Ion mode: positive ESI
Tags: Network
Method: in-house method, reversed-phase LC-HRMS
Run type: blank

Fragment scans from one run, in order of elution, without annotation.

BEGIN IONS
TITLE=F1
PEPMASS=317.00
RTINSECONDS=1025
57.0702 45
59.0301 55
59.0317 55
75.0258 639
76.0270 54
98.9837 999
98.9898 202
123.1157 45
152.0604 54
153.0700 63
174.9874 55
174.9914 109
174.9955 65
215.0287 63
251.0461 45
END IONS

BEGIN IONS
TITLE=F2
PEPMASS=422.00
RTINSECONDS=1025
98.9837 116
149.0231 64
189.0154 104
301.1399 279
301.1541 42
302.1447 80
413.2634 999
413.3069 45
414.2701 440
415.2738 69
END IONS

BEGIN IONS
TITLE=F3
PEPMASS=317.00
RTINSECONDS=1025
75.0258 381
98.9837 999
153.0688 44
174.9915 144
176.9882 50
END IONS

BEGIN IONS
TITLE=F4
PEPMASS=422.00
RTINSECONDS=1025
57.0687 50
98.9837 146
133.0867 40
149.0244 40
171.0054 60
189.0141 70
208.9524 50
301.1436 319
302.1432 52
320.9208 40
413.2657 999
414.2724 320
415.2741 111
END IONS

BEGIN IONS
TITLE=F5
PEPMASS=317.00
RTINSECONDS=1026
59.0309 52
75.0258 466
89.0427 40
98.9837 999
152.0618 46
174.9916 114
176.9896 40
215.0259 52
END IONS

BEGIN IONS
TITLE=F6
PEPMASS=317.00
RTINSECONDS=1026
59.0293 40
59.0309 46
75.0257 586
76.0269 45
98.9836 999
98.9887 181
174.9914 196
174.9941 81
END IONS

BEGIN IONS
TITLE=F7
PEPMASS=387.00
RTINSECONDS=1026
57.0694 109
71.0847 107
71.0864 90
149.0230 999
150.0262 124
167.0308 40
167.0334 81
END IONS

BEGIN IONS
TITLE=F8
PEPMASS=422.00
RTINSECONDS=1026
57.0694 58
71.0856 58
98.9836 206
133.0878 47
149.0243 141
171.0052 58
189.0139 93
208.9522 82
210.9483 47
301.1398 244
302.1411 48
367.0992 47
413.2653 999
414.2699 360
415.2695 82
END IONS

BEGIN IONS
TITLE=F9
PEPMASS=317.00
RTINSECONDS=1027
59.0301 61
59.0317 60
75.0266 814
75.0302 151
76.0252 45
98.9837 999
98.9898 147
152.0617 59
174.9928 183
176.9895 67
215.0242 59
END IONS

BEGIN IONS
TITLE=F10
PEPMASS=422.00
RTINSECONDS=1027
57.0694 52
71.0847 52
85.1018 52
98.9837 162
119.0856 52
133.0831 52
149.0243 83
171.0053 52
189.0139 41
208.9523 41
239.1486 62
301.1381 216
301.1541 54
302.1465 62
411.1957 41
413.2156 46
413.2633 999
414.2680 288
415.2676 62
END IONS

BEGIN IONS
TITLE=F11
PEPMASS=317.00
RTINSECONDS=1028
59.0309 92
75.0266 540
75.0301 123
76.0242 45
76.0260 57
98.9836 999
153.0699 75
174.9913 154
174.9940 85
176.9880 45
215.0241 46
END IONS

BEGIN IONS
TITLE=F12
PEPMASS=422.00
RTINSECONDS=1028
57.0694 40
85.1008 40
89.0628 40
98.9826 61
149.0217 91
189.0138 71
208.9492 101
208.9551 61
210.9453 40
210.9527 50
301.1397 168
322.9197 40
413.2652 999
414.2698 342
415.2715 50
END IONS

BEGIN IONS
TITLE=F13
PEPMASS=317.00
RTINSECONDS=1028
59.0301 63
75.0257 467
75.0310 67
98.9836 999
174.9927 88
176.9881 67
END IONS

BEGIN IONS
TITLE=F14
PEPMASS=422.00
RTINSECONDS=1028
57.0694 52
71.0856 117
89.0600 42
98.9836 131
149.0243 106
171.0053 42
189.0181 52
208.9523 63
301.1416 185
302.1465 42
413.2633 999
414.2700 270
415.2675 42
END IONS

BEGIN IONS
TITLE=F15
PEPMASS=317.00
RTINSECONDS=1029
75.0257 474
77.0222 43
98.9836 999
174.9927 100
174.9967 62
174.9994 50
215.0226 55
251.0492 42
END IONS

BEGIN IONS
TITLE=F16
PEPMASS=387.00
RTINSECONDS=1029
57.0694 113
57.0717 45
71.0847 93
71.0864 104
73.0467 54
149.0230 999
150.0249 115
150.0274 143
167.0334 76
167.0373 66
266.9988 56
END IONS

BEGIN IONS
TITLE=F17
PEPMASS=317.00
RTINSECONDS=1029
59.0309 74
59.0324 41
73.0476 51
75.0257 674
76.0251 73
76.0278 61
95.0857 44
98.9836 999
98.9877 274
153.0699 44
174.9886 59
174.9927 112
176.9894 44
215.0257 57
END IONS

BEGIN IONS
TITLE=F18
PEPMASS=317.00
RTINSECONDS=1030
59.0309 71
75.0257 592
75.0284 186
98.9837 999
152.0629 63
174.9914 104
END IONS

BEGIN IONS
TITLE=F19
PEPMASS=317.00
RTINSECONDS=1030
59.0301 48
75.0258 572
83.0853 47
98.9837 999
153.0700 53
174.9914 109
176.9881 47
215.0273 59
END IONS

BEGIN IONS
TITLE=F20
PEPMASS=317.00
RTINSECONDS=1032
55.0540 41
57.0702 41
59.0309 82
75.0258 650
76.0243 67
76.0261 67
76.0296 51
77.0214 41
98.9837 999
98.9887 226
152.0617 41
152.0642 41
174.9914 91
174.9941 75
176.9868 57
176.9895 49
215.0273 41
233.0355 41
251.0461 41
END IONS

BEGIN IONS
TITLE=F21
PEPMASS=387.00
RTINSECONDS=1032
57.0694 214
69.0689 48
71.0847 195
71.0882 82
73.0459 164
73.0476 148
85.1028 63
89.0590 63
101.0645 48
149.0206 737
149.0231 999
149.0306 142
150.0238 95
150.0250 95
150.0275 111
167.0322 79
167.0348 127
167.0374 63
266.9974 193
267.9987 48
355.0681 95
356.0705 63
379.2614 63
379.2753 63
381.2751 95
381.2791 79
381.2851 63
385.2886 63
END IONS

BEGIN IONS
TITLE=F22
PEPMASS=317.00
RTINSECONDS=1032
59.0301 64
75.0249 525
95.0848 42
98.9837 999
174.9928 98
174.9955 66
176.9895 68
END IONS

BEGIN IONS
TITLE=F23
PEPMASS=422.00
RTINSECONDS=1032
57.0687 324
57.0725 135
71.0848 352
71.0865 355
89.0600 104
98.9827 191
98.9857 300
98.9888 82
133.0855 183
149.0193 183
149.0219 374
149.0243 378
149.0268 190
149.0306 108
208.9494 131
208.9538 235
210.9484 157
239.1470 104
301.1399 262
301.1470 105
413.2572 473
413.2634 999
413.2738 500
413.2800 336
413.2883 165
414.2680 215
414.2743 293
414.2826 81
END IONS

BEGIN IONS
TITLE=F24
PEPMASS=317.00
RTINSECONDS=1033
75.0258 411
75.0303 101
98.9838 999
174.9903 98
174.9930 107
174.9970 70
176.9883 77
176.9924 46
END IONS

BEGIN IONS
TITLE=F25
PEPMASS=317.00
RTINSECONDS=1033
59.0309 45
75.0257 494
98.9836 999
174.9927 103
174.9954 69
176.9908 41
END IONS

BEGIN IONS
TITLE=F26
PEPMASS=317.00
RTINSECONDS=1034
59.0302 62
75.0258 849
76.0252 48
76.0297 42
98.9837 999
98.9898 160
115.0582 40
152.0630 40
153.0701 68
174.9902 119
174.9942 126
176.9883 54
215.0229 54
215.0259 74
END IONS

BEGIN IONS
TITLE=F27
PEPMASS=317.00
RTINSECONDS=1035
59.0302 47
59.0317 54
75.0258 665
77.0223 45
81.0701 51
98.9837 999
115.0570 57
152.0618 51
174.9915 112
174.9956 79
176.9869 51
176.9896 70
END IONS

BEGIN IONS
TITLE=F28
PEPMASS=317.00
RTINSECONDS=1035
59.0301 46
59.0324 55
75.0257 803
76.0243 62
76.0260 63
76.0296 57
98.9836 999
152.0603 54
152.0616 54
174.9900 95
174.9927 102
174.9967 47
176.9894 62
215.0257 62
215.0286 77
END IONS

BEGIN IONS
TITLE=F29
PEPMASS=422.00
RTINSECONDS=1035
57.0686 519
71.0847 585
71.0864 470
71.0890 136
72.0888 71
85.0999 127
85.1018 198
89.0570 53
98.9836 239
98.9907 55
127.1472 71
127.1495 71
133.0854 71
133.0878 71
149.0230 999
150.0250 88
150.0287 106
167.0334 123
210.9497 71
210.9512 71
239.1453 71
239.1485 71
301.1433 71
320.9241 71
367.0971 71
413.2611 124
413.2673 88
413.2735 72
END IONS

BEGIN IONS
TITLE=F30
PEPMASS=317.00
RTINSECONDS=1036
59.0301 68
59.0325 41
75.0258 682
75.0302 90
76.0261 40
98.9837 999
174.9888 75
174.9915 82
174.9928 82
174.9942 82
176.9854 46
176.9895 66
END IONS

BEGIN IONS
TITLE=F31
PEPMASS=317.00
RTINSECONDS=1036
59.0302 65
59.0325 65
67.0528 41
73.0468 48
75.0258 719
75.0302 108
76.0261 64
81.0710 48
89.0417 55
98.9837 999
152.0605 62
174.9888 63
174.9942 65
END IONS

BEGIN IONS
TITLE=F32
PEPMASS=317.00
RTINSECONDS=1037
59.0308 90
73.0476 45
75.0257 802
75.0310 107
76.0242 46
76.0260 92
77.0240 46
77.0374 54
79.0549 45
81.0699 73
83.0843 45
98.9836 999
109.1017 45
153.0698 45
174.9899 91
174.9953 73
215.0270 54
215.0285 54
233.0368 45
END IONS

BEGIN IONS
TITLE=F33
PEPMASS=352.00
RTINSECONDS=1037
55.0539 103
57.0694 103
59.0301 267
59.0450 65
67.0526 73
73.0467 199
75.0266 999
81.0690 88
95.0867 105
99.0628 118
103.0768 88
115.0568 88
127.0919 73
131.0531 59
145.0683 59
311.3068 105
321.2622 118
323.2772 324
324.2761 118
327.0733 73
339.2689 322
340.2677 75
340.2771 118
341.0926 118
341.2642 75
341.2811 88
END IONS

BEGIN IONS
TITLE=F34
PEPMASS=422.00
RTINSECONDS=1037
57.0694 401
57.0732 79
71.0847 495
85.0998 110
85.1017 118
98.9836 93
113.1309 53
149.0229 999
149.0279 265
150.0274 75
167.0359 67
413.2629 67
END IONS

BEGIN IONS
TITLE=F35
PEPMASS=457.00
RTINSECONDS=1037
73.0458 80
73.0493 64
133.0877 48
147.0662 64
149.0229 64
224.0681 48
283.1733 64
315.1535 128
315.1589 80
315.1679 64
324.9839 64
341.0154 98
341.0210 99
341.0323 49
342.0205 48
439.2767 48
441.2615 102
441.2915 736
441.2979 999
441.3065 498
441.3172 146
441.3236 69
441.3279 105
442.2888 81
442.2995 366
442.3081 90
442.3124 81
442.3167 67
END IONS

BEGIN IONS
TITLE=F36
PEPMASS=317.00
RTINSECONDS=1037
55.0540 42
57.0703 43
59.0310 69
75.0258 751
77.0223 60
98.9848 999
153.0714 42
174.9876 57
174.9903 120
174.9943 114
END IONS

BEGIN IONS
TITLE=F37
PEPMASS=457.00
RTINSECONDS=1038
57.0687 43
57.0703 43
73.0468 57
89.0591 43
147.0653 57
189.0142 57
189.0184 43
207.0364 43
283.1757 43
283.1774 43
315.1487 43
315.1578 86
315.1632 58
341.0180 100
341.0237 57
341.0255 57
441.2924 757
441.2989 999
441.3117 279
441.3289 83
442.2833 81
442.2919 119
442.2983 284
442.3026 381
442.3112 113
442.3155 83
442.3327 74
443.3119 71
END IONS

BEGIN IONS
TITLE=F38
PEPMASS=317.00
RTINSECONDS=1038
59.0318 82
75.0258 556
75.0312 97
76.0253 46
98.9838 999
174.9916 112
176.9883 45
END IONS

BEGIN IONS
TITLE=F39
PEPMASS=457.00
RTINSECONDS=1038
73.0477 41
147.0653 52
149.0233 41
149.0257 41
283.1740 52
283.1757 52
283.1808 41
315.1469 42
315.1560 160
315.1632 75
341.0105 62
341.0237 62
408.1312 41
441.2817 139
441.2925 628
441.2968 999
441.3203 87
441.3268 47
442.2898 71
442.2984 308
442.3027 289
442.3091 144
442.3134 121
442.3199 61
443.2968 41
443.3076 44
443.3098 44
END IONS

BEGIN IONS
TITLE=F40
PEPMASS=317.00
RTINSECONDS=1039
59.0325 49
75.0249 405
75.0293 71
98.9837 999
115.0570 42
153.0701 42
174.9902 91
174.9929 101
174.9969 44
176.9896 46
END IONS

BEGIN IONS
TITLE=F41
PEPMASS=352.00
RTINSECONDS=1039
55.0533 113
59.0309 460
73.0451 119
73.0477 168
75.0258 999
75.0293 195
87.0626 113
89.0417 99
95.0858 182
97.0994 113
99.0619 234
311.3109 131
311.3145 113
323.2649 119
323.2704 170
323.2741 340
323.2814 206
323.2869 103
324.2784 113
339.2676 447
339.2714 379
339.2770 225
340.2720 167
341.0894 149
341.0951 166
341.0988 133
341.2704 100
341.2873 113
END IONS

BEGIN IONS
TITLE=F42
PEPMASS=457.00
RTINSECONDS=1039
149.0219 41
283.1807 41
315.1576 147
315.1630 52
341.0140 41
341.0197 41
439.2731 41
441.2708 46
441.2965 999
441.3094 292
441.3179 171
441.3222 72
442.2831 46
442.2981 291
442.3067 201
442.3131 91
442.3217 54
442.3367 45
443.3009 83
443.3052 59
443.3138 42
END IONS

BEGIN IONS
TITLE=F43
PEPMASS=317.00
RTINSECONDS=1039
55.0548 42
59.0317 42
73.0485 53
75.0258 799
77.0393 42
98.9837 999
129.0715 42
152.0618 96
152.0643 64
153.0701 56
168.0559 42
174.9902 174
174.9929 197
174.9996 55
176.9882 64
215.0244 75
215.0259 75
216.0296 42
233.0371 53
250.9961 42
251.0446 74
251.0479 42
END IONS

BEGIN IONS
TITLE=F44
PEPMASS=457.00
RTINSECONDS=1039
71.0856 65
315.1594 164
341.0159 93
441.2922 999
442.3067 319
443.3009 101
END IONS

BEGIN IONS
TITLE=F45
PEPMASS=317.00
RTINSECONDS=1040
59.0301 52
75.0258 554
75.0284 242
98.9837 999
174.9928 147
174.9982 53
176.9881 53
215.0258 46
END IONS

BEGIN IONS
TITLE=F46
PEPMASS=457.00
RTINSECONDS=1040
315.1538 93
341.0157 42
441.2920 999
442.2979 382
443.3071 80
END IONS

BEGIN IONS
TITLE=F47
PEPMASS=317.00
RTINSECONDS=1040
57.0694 42
59.0301 62
59.0317 50
75.0258 545
75.0302 83
77.0232 43
98.9837 999
152.0617 48
174.9901 100
176.9895 42
END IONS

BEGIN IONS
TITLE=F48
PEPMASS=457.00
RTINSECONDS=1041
315.1593 163
316.1600 64
441.2984 999
442.2979 416
443.3071 72
END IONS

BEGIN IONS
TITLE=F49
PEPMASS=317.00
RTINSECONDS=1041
59.0309 53
75.0258 503
98.9837 999
152.0604 40
174.9874 48
174.9914 137
174.9968 47
215.0243 40
215.0258 40
END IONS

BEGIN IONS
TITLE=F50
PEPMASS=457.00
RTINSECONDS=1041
57.0694 42
315.1575 190
316.1619 52
441.2942 999
441.3220 57
442.2979 437
443.3050 99
END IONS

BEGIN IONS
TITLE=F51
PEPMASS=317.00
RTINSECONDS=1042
57.0694 43
59.0301 60
59.0324 59
69.0688 65
75.0257 496
75.0310 81
76.0242 50
98.9836 999
152.0616 50
174.9899 102
174.9940 73
176.9893 43
END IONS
